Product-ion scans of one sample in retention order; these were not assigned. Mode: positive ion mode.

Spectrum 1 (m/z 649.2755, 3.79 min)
1) 89.0596, 7
2) 133.0858, 6
3) 234.8872, 6
4) 260.9258, 6
5) 322.0982, 8
6) 323.0793, 6
7) 414.8017, 6
8) 424.2551, 6
9) 432.1569, 13
10) 438.1692, 6
11) 463.2965, 6
12) 614.2603, 10
13) 632.2726, 7
14) 649.2753, 100

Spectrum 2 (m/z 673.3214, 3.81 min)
1) 281.0809, 21
2) 299.0913, 100
3) 300.0954, 7
4) 317.1019, 42
5) 477.2028, 10

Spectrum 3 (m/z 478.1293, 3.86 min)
1) 84.9596, 3
2) 271.0964, 4
3) 281.0805, 18
4) 282.0839, 4
5) 299.0911, 100
6) 300.0945, 23
7) 317.1017, 44
8) 318.1049, 9

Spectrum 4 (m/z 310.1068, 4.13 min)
1) 84.9597, 22
2) 102.9702, 9
3) 241.0858, 12
4) 249.1068, 11
5) 259.0971, 19
6) 269.0579, 11
7) 269.0806, 21
8) 277.1071, 11
9) 283.0958, 8
10) 283.1110, 8
11) 287.0681, 8
12) 287.0914, 100
13) 292.1446, 7
14) 305.1019, 57

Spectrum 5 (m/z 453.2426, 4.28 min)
1) 89.9701, 4
2) 113.8673, 6
3) 129.1588, 4
4) 136.9731, 4
5) 145.0853, 4
6) 158.0601, 5
7) 165.0884, 50
8) 165.8512, 4
9) 165.8692, 4
10) 195.0989, 100
11) 227.1251, 25
12) 279.0913, 5
13) 413.2667, 7
14) 427.4991, 5

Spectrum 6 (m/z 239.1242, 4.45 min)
1) 70.0651, 4
2) 72.0808, 9
3) 163.0725, 85
4) 177.0883, 12
5) 197.1284, 100
6) 198.1318, 22
7) 239.1267, 6

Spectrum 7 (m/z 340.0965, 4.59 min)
1) 152.0707, 16
2) 257.0596, 20
3) 258.0628, 6
4) 275.0703, 100
5) 276.0738, 27
6) 293.0808, 35
7) 294.0838, 10
8) 299.0710, 11
9) 299.0914, 10
10) 299.1100, 8
11) 317.0808, 62
12) 317.1010, 7
13) 317.1276, 7
14) 335.0911, 31

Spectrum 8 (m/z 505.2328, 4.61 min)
1) 295.0964, 19
2) 313.1069, 100
3) 314.1106, 6
4) 331.1173, 41

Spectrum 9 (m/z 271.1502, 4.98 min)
1) 137.0708, 7
2) 165.0883, 100
3) 195.0988, 36
4) 248.1276, 5
5) 253.0971, 24

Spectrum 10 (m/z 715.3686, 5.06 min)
1) 295.0961, 21
2) 313.1068, 100
3) 314.1097, 5
4) 331.1171, 45
5) 505.2337, 7

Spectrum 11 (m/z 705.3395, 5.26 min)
1) 285.0679, 4
2) 285.1111, 5
3) 303.0778, 36
4) 321.0882, 100
5) 322.0913, 5
6) 339.0985, 11
7) 459.2279, 8
8) 477.2384, 42
9) 478.2410, 4
10) 495.2047, 18
11) 495.2490, 11
12) 496.2074, 3
13) 513.2150, 61
14) 514.2186, 6

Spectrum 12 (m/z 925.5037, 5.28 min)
1) 72.8758, 7
2) 295.0961, 8
3) 313.1064, 100
4) 331.1173, 41
5) 401.8295, 9
6) 455.4834, 8
7) 505.2334, 36
8) 505.3353, 10
9) 523.2432, 12
10) 641.8467, 7
11) 647.9567, 7
12) 787.8105, 7
13) 832.2002, 7
14) 907.3043, 8

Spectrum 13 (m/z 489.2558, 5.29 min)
1) 279.1197, 9
2) 297.1295, 100
3) 298.1314, 13
4) 315.1401, 61
5) 316.1422, 9
6) 479.2709, 10
7) 489.2570, 22

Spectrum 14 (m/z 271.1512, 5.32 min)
1) 165.0883, 100
2) 195.0987, 36
3) 211.0867, 3
4) 211.1443, 14
5) 248.1281, 27
6) 253.0970, 39
7) 257.1339, 10

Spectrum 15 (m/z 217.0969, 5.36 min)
1) 69.0699, 5
2) 150.0774, 100
3) 155.0702, 3
4) 162.0773, 93
5) 217.0971, 25

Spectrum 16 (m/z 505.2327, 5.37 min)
1) 295.0964, 20
2) 313.1068, 100
3) 314.1103, 6
4) 331.1171, 44

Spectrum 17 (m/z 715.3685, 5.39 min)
1) 295.0965, 19
2) 313.1069, 100
3) 314.1106, 5
4) 331.1172, 44
5) 505.2333, 7

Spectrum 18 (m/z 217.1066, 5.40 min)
1) 69.0699, 5
2) 150.0774, 100
3) 162.0773, 90
4) 217.1058, 5

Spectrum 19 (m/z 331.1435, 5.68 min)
1) 158.0601, 11
2) 249.0918, 5
3) 267.1016, 23
4) 285.1121, 94
5) 286.1155, 6
6) 295.0960, 23
7) 303.1227, 53
8) 308.1282, 4
9) 312.1125, 3
10) 313.1069, 100
11) 314.1110, 10

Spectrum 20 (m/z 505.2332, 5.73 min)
1) 285.1122, 3
2) 295.0966, 20
3) 313.1071, 100
4) 314.1107, 6
5) 331.1174, 41

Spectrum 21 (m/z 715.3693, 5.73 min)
1) 295.0966, 21
2) 313.1071, 100
3) 314.1106, 7
4) 331.1174, 39
5) 505.2337, 5

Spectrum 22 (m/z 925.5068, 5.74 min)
1) 89.9678, 5
2) 113.8673, 4
3) 129.8912, 4
4) 216.9369, 4
5) 295.0960, 27
6) 313.1067, 100
7) 314.1093, 13
8) 331.1169, 57
9) 471.2467, 4
10) 505.2341, 53
11) 506.2368, 6
12) 523.2470, 8
13) 693.0760, 5
14) 855.8105, 4

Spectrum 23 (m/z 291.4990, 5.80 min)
1) 144.0445, 7
2) 211.1438, 17
3) 230.1185, 8
4) 239.1225, 13
5) 248.1281, 100
6) 250.1152, 15
7) 250.1551, 10
8) 251.0466, 4
9) 251.0795, 8
10) 251.1363, 14
11) 257.1333, 52
12) 269.0430, 13
13) 274.0974, 3
14) 274.1560, 3

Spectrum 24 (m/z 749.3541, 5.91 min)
1) 245.1285, 65
2) 301.0866, 4
3) 329.0805, 100
4) 330.0838, 4
5) 347.0912, 38
6) 463.2629, 3
7) 475.5279, 4

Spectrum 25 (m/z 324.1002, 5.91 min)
1) 282.1236, 6
2) 283.0752, 19
3) 301.0858, 100
4) 302.0895, 7
5) 319.0963, 33
6) 324.1012, 4

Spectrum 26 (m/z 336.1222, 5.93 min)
1) 84.9597, 7
2) 102.9704, 5
3) 136.0619, 6
4) 148.0619, 7
5) 204.1245, 57
6) 285.1118, 10
7) 295.0962, 25
8) 303.1221, 5
9) 313.1069, 100
10) 314.1099, 7
11) 331.1173, 42
12) 332.1205, 3

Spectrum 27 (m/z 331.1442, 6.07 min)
1) 84.9597, 4
2) 158.0602, 10
3) 267.1013, 28
4) 285.1120, 84
5) 286.1159, 4
6) 290.0219, 3
7) 295.0965, 20
8) 303.1222, 52
9) 308.0437, 4
10) 308.1270, 3
11) 313.1068, 100
12) 314.1099, 11
13) 331.1453, 4

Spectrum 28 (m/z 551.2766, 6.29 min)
1) 205.0810, 6
2) 237.1071, 8
3) 249.1071, 33
4) 293.1332, 21
5) 325.1591, 34
6) 337.1589, 100
7) 338.1628, 7
8) 369.1852, 4
9) 551.2782, 8

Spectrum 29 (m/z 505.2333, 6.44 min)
1) 89.0596, 3
2) 295.0965, 12
3) 299.0617, 8
4) 301.0594, 3
5) 313.1066, 100
6) 314.1103, 3
7) 331.1171, 41
8) 344.0909, 3

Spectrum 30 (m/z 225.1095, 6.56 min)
1) 163.0725, 100
2) 164.0761, 3
3) 165.0883, 8
4) 165.1023, 5
5) 165.1381, 5
6) 177.1385, 3
7) 179.1179, 3
8) 195.0990, 5
9) 207.1127, 3
10) 207.1491, 36

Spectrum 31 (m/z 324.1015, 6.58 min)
1) 130.0651, 3
2) 224.1070, 3
3) 283.0749, 18
4) 283.1053, 3
5) 284.1389, 4
6) 293.1330, 13
7) 301.0857, 100
8) 302.0894, 8
9) 319.0961, 37
10) 320.0995, 3
11) 324.0974, 6

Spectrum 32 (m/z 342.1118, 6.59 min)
1) 283.0751, 18
2) 301.0626, 4
3) 301.0856, 100
4) 301.1407, 30
5) 302.0893, 8
6) 319.0959, 38
7) 320.0993, 4

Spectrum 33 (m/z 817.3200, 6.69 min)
1) 245.1284, 21
2) 246.1321, 6
3) 283.0756, 6
4) 301.0859, 21
5) 311.1383, 10
6) 319.0966, 5
7) 329.0801, 100
8) 330.0842, 7
9) 347.0910, 30
10) 527.1968, 7

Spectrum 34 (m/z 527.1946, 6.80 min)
1) 283.0751, 17
2) 301.0857, 100
3) 302.0891, 7
4) 319.0961, 41
5) 324.1014, 3
6) 527.1964, 15

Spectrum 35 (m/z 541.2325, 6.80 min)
1) 283.0751, 10
2) 301.0856, 49
3) 302.0892, 5
4) 315.0629, 3
5) 319.0957, 19
6) 329.0803, 100
7) 330.0833, 10
8) 347.0906, 33
9) 348.0947, 4

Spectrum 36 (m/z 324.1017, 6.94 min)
1) 283.0750, 14
2) 293.1331, 14
3) 301.0856, 100
4) 302.0883, 5
5) 319.0959, 37
6) 320.0990, 3

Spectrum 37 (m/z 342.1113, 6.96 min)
1) 58.0653, 6
2) 273.0546, 4
3) 283.0756, 18
4) 301.0601, 6
5) 301.0854, 100
6) 301.1408, 55
7) 302.0893, 6
8) 302.1450, 5
9) 319.0955, 36
10) 320.0997, 4

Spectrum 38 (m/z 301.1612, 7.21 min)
1) 145.1335, 5
2) 163.0726, 76
3) 225.1088, 6
4) 255.0439, 6
5) 257.1032, 18
6) 261.1231, 15
7) 273.0544, 100
8) 274.0576, 6
9) 282.1235, 15
10) 283.0749, 6
11) 283.1078, 15
12) 283.1265, 11
13) 284.1390, 15
14) 291.0651, 43

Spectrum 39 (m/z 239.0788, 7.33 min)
1) 72.0807, 1
2) 163.0726, 16
3) 177.0881, 3
4) 197.1284, 16
5) 198.1318, 4
6) 239.0791, 100

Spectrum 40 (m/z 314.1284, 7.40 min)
1) 169.0756, 2
2) 181.0757, 2
3) 182.0836, 14
4) 183.0872, 1
5) 214.0168, 1
6) 232.0277, 12
7) 250.0382, 17
8) 251.0415, 1
9) 255.0436, 2
10) 268.0486, 2
11) 273.0536, 7
12) 291.0641, 4
13) 291.1284, 1
14) 314.1281, 100

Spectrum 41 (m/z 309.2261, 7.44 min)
1) 130.0649, 8
2) 158.0600, 20
3) 203.9966, 5
4) 209.1071, 11
5) 246.0053, 9
6) 250.0387, 6
7) 267.1115, 6
8) 268.9783, 10
9) 269.0214, 6
10) 269.0895, 100
11) 273.0548, 9
12) 282.1599, 7
13) 290.0927, 25
14) 291.0953, 21

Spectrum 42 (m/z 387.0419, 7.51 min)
1) 130.0651, 26
2) 158.0599, 27
3) 232.0054, 15
4) 247.9994, 24
5) 263.1229, 12
6) 264.1258, 35
7) 293.1331, 31
8) 294.1361, 100
9) 295.1366, 13
10) 323.1418, 11
11) 324.1462, 61
12) 325.1496, 12
13) 364.0816, 12
14) 387.0427, 34

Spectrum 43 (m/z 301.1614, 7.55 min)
1) 163.0725, 38
2) 195.0988, 8
3) 232.0279, 63
4) 250.0385, 92
5) 251.0417, 8
6) 260.0229, 100
7) 261.0261, 11
8) 261.1230, 7
9) 268.0491, 13
10) 272.1180, 76
11) 278.0334, 96
12) 279.0377, 8
13) 282.1233, 11
14) 283.1074, 6

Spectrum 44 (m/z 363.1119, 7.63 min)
1) 299.0903, 5
2) 322.0857, 25
3) 340.0959, 100
4) 341.0988, 7
5) 358.1063, 31

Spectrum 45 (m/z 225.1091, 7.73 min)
1) 163.0726, 87
2) 165.0882, 6
3) 165.1387, 13
4) 177.1387, 17
5) 183.1128, 7
6) 184.0871, 4
7) 185.1285, 3
8) 195.0992, 3
9) 197.1285, 3
10) 207.1492, 100
11) 208.1529, 6

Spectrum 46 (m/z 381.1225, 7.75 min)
1) 317.0583, 7
2) 322.0856, 25
3) 340.0962, 100
4) 341.0988, 10
5) 357.0721, 4
6) 358.1064, 32

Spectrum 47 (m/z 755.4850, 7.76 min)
1) 89.9670, 7
2) 97.0489, 5
3) 113.8659, 6
4) 210.1027, 7
5) 216.7862, 6
6) 324.9732, 7
7) 472.2199, 8
8) 676.4070, 6
9) 695.2341, 7
10) 737.4750, 76
11) 755.4848, 100

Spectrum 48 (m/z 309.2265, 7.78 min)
1) 51.0637, 33
2) 53.0041, 36
3) 59.0493, 84
4) 64.9836, 38
5) 76.0442, 39
6) 99.9401, 38
7) 131.0680, 50
8) 137.1591, 49
9) 160.0754, 63
10) 165.0201, 51
11) 167.0672, 43
12) 219.1161, 47
13) 259.0288, 45
14) 268.9781, 100

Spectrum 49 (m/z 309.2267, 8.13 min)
1) 113.8690, 21
2) 158.0598, 21
3) 182.0815, 100
4) 204.7970, 20
5) 210.0738, 31
6) 213.0662, 32
7) 237.2446, 20
8) 256.1149, 24
9) 268.0948, 20
10) 268.9792, 68
11) 269.1255, 24
12) 290.0922, 41
13) 291.0962, 19
14) 291.2337, 22

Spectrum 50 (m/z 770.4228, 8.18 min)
1) 89.0597, 3
2) 368.8108, 4
3) 447.4934, 3
4) 452.1988, 15
5) 453.2041, 5
6) 454.1513, 6
7) 455.4606, 4
8) 459.2548, 3
9) 463.2437, 3
10) 552.2953, 5
11) 570.3087, 13
12) 652.3148, 5
13) 724.7885, 3
14) 770.4222, 100

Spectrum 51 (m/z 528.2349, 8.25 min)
1) 130.0651, 21
2) 243.0876, 100
3) 244.0911, 4
4) 286.1549, 14
5) 303.1018, 27
6) 304.1050, 10
7) 321.1116, 13
8) 322.1141, 7

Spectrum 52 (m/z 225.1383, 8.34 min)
1) 163.0726, 100
2) 164.0761, 4
3) 165.0884, 8
4) 185.0712, 5
5) 185.1284, 4
6) 195.0989, 4
7) 200.0817, 7
8) 207.1491, 6
9) 225.1384, 76

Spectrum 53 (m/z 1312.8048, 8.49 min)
1) 113.8650, 7
2) 131.0703, 10
3) 133.0859, 100
4) 177.1123, 10
5) 179.9652, 7
6) 239.2098, 7
7) 243.0878, 6
8) 293.0987, 8
9) 349.8805, 7
10) 455.4659, 8
11) 573.3810, 9
12) 809.7176, 10
13) 823.2173, 8
14) 1253.6331, 9

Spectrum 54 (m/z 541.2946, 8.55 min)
1) 151.0726, 3
2) 163.0726, 3
3) 165.0882, 16
4) 177.0882, 84
5) 195.0987, 26
6) 207.0987, 96
7) 208.1030, 4
8) 227.1248, 7
9) 239.1249, 8
10) 253.1404, 7
11) 269.1352, 22
12) 283.1510, 100
13) 284.1552, 6
14) 301.1614, 4

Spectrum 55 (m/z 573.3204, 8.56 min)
1) 151.0728, 6
2) 163.0729, 6
3) 165.0886, 9
4) 177.0883, 64
5) 195.0989, 22
6) 207.0989, 80
7) 239.1248, 14
8) 253.1412, 6
9) 269.1357, 28
10) 283.1513, 100
11) 284.1546, 6
12) 301.1622, 8
13) 345.0504, 8

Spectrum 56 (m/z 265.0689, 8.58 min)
1) 120.0555, 3
2) 149.0234, 21
3) 207.0652, 17
4) 223.1079, 3
5) 224.0820, 5
6) 225.0425, 7
7) 225.0771, 19
8) 236.1183, 3
9) 246.0947, 100
10) 247.0981, 38
11) 247.1445, 5
12) 247.1691, 4
13) 265.0714, 18

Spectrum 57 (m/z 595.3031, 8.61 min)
1) 249.1070, 32
2) 337.1588, 100
3) 338.1620, 7
4) 369.1852, 60
5) 370.1887, 5
6) 595.3037, 7

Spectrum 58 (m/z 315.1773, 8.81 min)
1) 163.0726, 100
2) 164.0761, 4
3) 169.0760, 4
4) 171.1128, 11
5) 175.0867, 7
6) 177.0883, 18
7) 183.1128, 6
8) 207.0989, 7
9) 209.1145, 10
10) 239.1250, 27
11) 243.1492, 6
12) 270.1599, 8
13) 288.1706, 7
14) 298.1549, 56

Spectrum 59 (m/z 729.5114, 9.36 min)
1) 84.0807, 8
2) 183.1127, 4
3) 201.1232, 71
4) 294.2423, 4
5) 319.2335, 59
6) 320.2368, 5
7) 393.2745, 59
8) 394.2778, 6
9) 401.2393, 42
10) 402.2430, 4
11) 411.2853, 25
12) 519.3498, 100
13) 520.3529, 14
14) 729.5069, 6

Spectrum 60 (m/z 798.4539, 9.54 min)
1) 201.1231, 7
2) 319.2338, 3
3) 471.1778, 25
4) 537.2241, 100
5) 538.2271, 15
6) 552.2361, 8
7) 766.4269, 5
8) 779.4838, 3
9) 798.4478, 9

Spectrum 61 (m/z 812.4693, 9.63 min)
1) 201.1218, 6
2) 454.1503, 6
3) 471.1780, 100
4) 472.1818, 11
5) 612.3561, 4
6) 794.4673, 7
7) 812.4728, 26

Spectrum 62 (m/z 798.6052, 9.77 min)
1) 84.0807, 5
2) 100.0756, 4
3) 140.0705, 4
4) 171.1490, 5
5) 188.1757, 8
6) 201.1232, 28
7) 270.1809, 37
8) 319.2333, 3
9) 388.2914, 100
10) 389.2946, 11
11) 401.2393, 6
12) 411.3218, 7
13) 470.2971, 7
14) 798.6055, 48

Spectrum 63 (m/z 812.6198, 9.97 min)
1) 84.0808, 4
2) 100.0757, 4
3) 140.0707, 3
4) 171.1491, 5
5) 188.1758, 10
6) 201.1234, 19
7) 270.1812, 36
8) 370.2810, 3
9) 388.2917, 100
10) 389.2950, 10
11) 401.2395, 4
12) 425.3379, 7
13) 470.2981, 7
14) 812.6217, 49

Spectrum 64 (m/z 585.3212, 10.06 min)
1) 165.0882, 68
2) 177.0882, 33
3) 195.0987, 100
4) 196.1026, 3
5) 207.0987, 34
6) 239.1248, 4
7) 241.1404, 4
8) 253.1405, 5
9) 269.1353, 8
10) 271.1510, 6
11) 283.1510, 33

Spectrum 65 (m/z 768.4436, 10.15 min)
1) 84.0808, 14
2) 102.0913, 3
3) 165.1023, 5
4) 183.1128, 10
5) 201.1234, 100
6) 319.2337, 61
7) 401.2396, 40
8) 451.3534, 42
9) 454.1512, 5
10) 469.2365, 5
11) 568.3281, 12
12) 569.4630, 3
13) 650.3337, 7
14) 768.4427, 65

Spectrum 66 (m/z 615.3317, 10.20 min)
1) 165.0884, 63
2) 177.0883, 27
3) 195.0989, 100
4) 201.1234, 4
5) 207.0989, 32
6) 239.1250, 4
7) 241.1407, 10
8) 253.1407, 6
9) 257.1355, 4
10) 269.1356, 10
11) 271.1511, 7
12) 283.1512, 38
13) 329.1928, 3

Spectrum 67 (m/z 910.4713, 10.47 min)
1) 201.1233, 26
2) 437.1499, 25
3) 454.1512, 44
4) 472.1608, 52
5) 493.2355, 40
6) 510.2371, 56
7) 511.2448, 17
8) 554.1655, 36
9) 593.3101, 19
10) 610.3382, 89
11) 692.3431, 100
12) 693.3468, 22
13) 810.4513, 31
14) 910.4688, 97

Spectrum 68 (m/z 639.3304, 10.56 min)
1) 115.0865, 4
2) 201.1232, 9
3) 293.1330, 56
4) 294.1367, 3
5) 325.1590, 60
6) 326.1621, 4
7) 337.1587, 100
8) 338.1619, 6
9) 639.3288, 5

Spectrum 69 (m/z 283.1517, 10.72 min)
1) 169.0648, 14
2) 177.0181, 6
3) 177.0883, 100
4) 178.0916, 4
5) 197.0597, 36
6) 198.0630, 4
7) 207.0989, 14
8) 225.0546, 6
9) 227.0702, 10
10) 238.0974, 7
11) 242.2477, 11
12) 253.0495, 8
13) 255.0651, 30
14) 256.0684, 3

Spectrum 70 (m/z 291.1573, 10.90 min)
1) 109.1013, 1
2) 132.0443, 1
3) 137.0961, 1
4) 146.0600, 1
5) 160.0630, 1
6) 161.0709, 2
7) 199.0502, 1
8) 233.1899, 3
9) 251.0471, 1
10) 264.1130, 2
11) 273.1846, 1
12) 273.2207, 1
13) 274.0973, 12
14) 291.1566, 100

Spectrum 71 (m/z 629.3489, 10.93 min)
1) 163.0726, 86
2) 177.0883, 47
3) 201.1233, 4
4) 207.0988, 51
5) 209.1144, 11
6) 239.1249, 100
7) 240.1291, 5
8) 253.1407, 3
9) 269.1355, 6
10) 283.1512, 35
11) 285.1667, 4
12) 315.1773, 7

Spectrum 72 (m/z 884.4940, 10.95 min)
1) 177.0882, 45
2) 201.1236, 94
3) 207.0993, 52
4) 239.1255, 35
5) 283.1517, 96
6) 381.1221, 45
7) 401.2407, 40
8) 427.1647, 69
9) 494.2447, 54
10) 495.2513, 39
11) 594.3437, 80
12) 676.3488, 57
13) 866.4796, 100
14) 884.4896, 61

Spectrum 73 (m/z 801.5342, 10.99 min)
1) 84.0808, 7
2) 165.1022, 3
3) 183.1128, 5
4) 201.1232, 100
5) 202.1266, 4
6) 219.1338, 23
7) 283.1286, 4
8) 301.1392, 7
9) 383.2898, 45
10) 384.2931, 5
11) 401.2391, 33
12) 402.2430, 3
13) 419.2498, 36
14) 420.2529, 4

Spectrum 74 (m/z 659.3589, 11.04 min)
1) 163.0726, 28
2) 177.0883, 100
3) 178.0917, 3
4) 207.0988, 97
5) 208.1029, 4
6) 237.1093, 5
7) 239.1249, 31
8) 253.1406, 13
9) 269.1355, 24
10) 283.1511, 77
11) 284.1548, 4
12) 285.1667, 4
13) 315.1772, 4
14) 329.1928, 4

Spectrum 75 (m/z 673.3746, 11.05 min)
1) 177.0882, 98
2) 178.0916, 3
3) 201.1233, 7
4) 207.0987, 100
5) 208.1026, 4
6) 253.1405, 6
7) 269.1354, 12
8) 283.1510, 79
9) 284.1548, 4
10) 329.1927, 4

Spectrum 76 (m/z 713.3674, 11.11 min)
1) 201.1233, 20
2) 303.2392, 4
3) 319.2336, 4
4) 331.2336, 5
5) 337.1587, 100
6) 338.1624, 6
7) 369.1851, 58
8) 370.1886, 4
9) 385.2445, 7
10) 395.3270, 4
11) 651.3295, 26
12) 652.3322, 4
13) 683.3555, 7
14) 713.3658, 12

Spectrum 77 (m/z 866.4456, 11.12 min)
1) 201.1232, 48
2) 255.0430, 22
3) 424.1533, 20
4) 437.1495, 41
5) 454.1512, 55
6) 472.1619, 68
7) 549.2853, 31
8) 554.1667, 41
9) 566.3122, 100
10) 620.3234, 26
11) 648.3176, 100
12) 649.3199, 25
13) 766.4261, 27
14) 866.4431, 89

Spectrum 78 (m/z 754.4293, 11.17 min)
1) 84.0808, 10
2) 161.1282, 8
3) 183.1128, 6
4) 201.1232, 100
5) 283.1291, 6
6) 319.2331, 7
7) 361.2437, 27
8) 385.2441, 5
9) 395.2904, 27
10) 401.2394, 31
11) 437.3382, 5
12) 554.3134, 7
13) 636.3161, 5
14) 754.4210, 30

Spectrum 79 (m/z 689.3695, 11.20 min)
1) 163.0726, 29
2) 177.0883, 60
3) 201.1234, 8
4) 207.0988, 100
5) 209.1146, 5
6) 237.1096, 4
7) 239.1249, 44
8) 253.1406, 17
9) 269.1355, 29
10) 283.1512, 88
11) 284.1552, 5
12) 301.1620, 7
13) 315.1769, 5
14) 329.1919, 5

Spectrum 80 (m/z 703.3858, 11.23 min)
1) 177.0883, 80
2) 201.1233, 53
3) 202.1267, 15
4) 207.0988, 100
5) 253.1407, 14
6) 269.1353, 17
7) 283.1512, 95
8) 319.2335, 15
9) 320.2375, 11
10) 329.1925, 13
11) 383.2895, 10
12) 384.2938, 11
13) 401.2399, 10
14) 402.2426, 11

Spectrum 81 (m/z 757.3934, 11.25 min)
1) 84.0808, 12
2) 165.1024, 4
3) 183.1128, 7
4) 201.1234, 100
5) 202.1271, 5
6) 319.2338, 49
7) 337.1590, 27
8) 381.1855, 32
9) 383.2018, 6
10) 397.1811, 4
11) 401.2395, 35
12) 413.2121, 4
13) 439.3533, 33
14) 757.3920, 54

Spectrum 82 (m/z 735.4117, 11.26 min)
1) 89.0596, 10
2) 133.0858, 9
3) 177.0883, 93
4) 201.1232, 32
5) 207.0988, 100
6) 223.1302, 5
7) 239.1251, 10
8) 253.1407, 23
9) 269.1356, 20
10) 283.1511, 95
11) 284.1549, 5
12) 301.1618, 5
13) 329.1920, 27
14) 382.2697, 6

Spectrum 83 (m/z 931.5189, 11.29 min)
1) 163.0729, 10
2) 165.0884, 18
3) 177.0882, 42
4) 195.0989, 34
5) 201.1232, 19
6) 207.0989, 62
7) 239.1244, 22
8) 253.1405, 24
9) 269.1354, 35
10) 283.1511, 100
11) 284.1547, 9
12) 315.1775, 9
13) 521.2687, 25
14) 597.3210, 9

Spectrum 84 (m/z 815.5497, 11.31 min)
1) 84.0808, 6
2) 165.1022, 3
3) 183.1129, 5
4) 201.1233, 100
5) 202.1268, 5
6) 219.1339, 24
7) 283.1285, 4
8) 301.1392, 7
9) 397.3061, 43
10) 398.3094, 5
11) 401.2394, 37
12) 402.2428, 4
13) 419.2502, 39
14) 420.2536, 3

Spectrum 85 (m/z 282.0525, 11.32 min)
1) 169.0649, 2
2) 177.0883, 16
3) 197.0598, 5
4) 207.0991, 3
5) 225.0544, 2
6) 227.0701, 1
7) 240.1382, 2
8) 241.0856, 4
9) 241.0984, 4
10) 241.1419, 1
11) 242.2477, 4
12) 253.0493, 2
13) 255.0652, 3
14) 282.0522, 100

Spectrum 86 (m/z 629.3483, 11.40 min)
1) 84.0808, 5
2) 163.0726, 10
3) 177.0883, 100
4) 201.1233, 72
5) 207.0989, 95
6) 208.1029, 5
7) 234.1448, 12
8) 239.1250, 12
9) 253.1407, 9
10) 269.1355, 18
11) 283.1512, 80
12) 284.1550, 6
13) 397.3061, 29
14) 401.2398, 4

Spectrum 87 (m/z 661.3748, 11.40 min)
1) 89.0597, 5
2) 163.0728, 5
3) 177.0883, 80
4) 201.1234, 8
5) 207.0989, 85
6) 208.1026, 4
7) 239.1250, 8
8) 253.1405, 9
9) 269.1356, 23
10) 283.1513, 100
11) 284.1548, 6
12) 301.1620, 5

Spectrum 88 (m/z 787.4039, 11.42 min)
1) 84.0808, 12
2) 184.0734, 37
3) 201.1233, 100
4) 202.1268, 18
5) 319.2330, 12
6) 337.1594, 33
7) 367.1699, 21
8) 381.1852, 37
9) 383.2016, 15
10) 397.3063, 18
11) 401.2404, 24
12) 402.2432, 10
13) 413.2122, 10
14) 787.4030, 76

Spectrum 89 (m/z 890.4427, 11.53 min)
1) 201.1232, 20
2) 295.0353, 3
3) 401.2406, 5
4) 455.4624, 2
5) 459.1307, 3
6) 473.2086, 3
7) 477.1416, 11
8) 491.2177, 2
9) 676.2552, 2
10) 690.3262, 8
11) 779.9780, 2
12) 790.4249, 23
13) 791.4287, 3
14) 890.4423, 100

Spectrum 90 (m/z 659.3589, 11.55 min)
1) 59.0494, 4
2) 89.0596, 6
3) 163.0725, 10
4) 177.0882, 92
5) 178.0918, 4
6) 201.1234, 11
7) 207.0988, 100
8) 208.1025, 5
9) 239.1251, 12
10) 253.1406, 14
11) 269.1353, 22
12) 283.1511, 92
13) 284.1559, 5
14) 301.1622, 4

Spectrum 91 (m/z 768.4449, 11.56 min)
1) 84.0808, 10
2) 165.1021, 6
3) 201.1232, 54
4) 319.2345, 7
5) 361.2442, 7
6) 401.2393, 13
7) 409.3066, 6
8) 454.1528, 11
9) 469.2353, 11
10) 551.2991, 6
11) 554.3127, 9
12) 568.3284, 28
13) 650.3328, 11
14) 768.4407, 100

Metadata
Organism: Micromonospora chokoriensis
Instrument: Q Exactive
Medium: A1 agar
Extract: Bligh and Dyer extraction, lower layer, methanol reconstituted
Method: Q Exactive
Title: Micromonospora DesFerrioxamines
MassIVE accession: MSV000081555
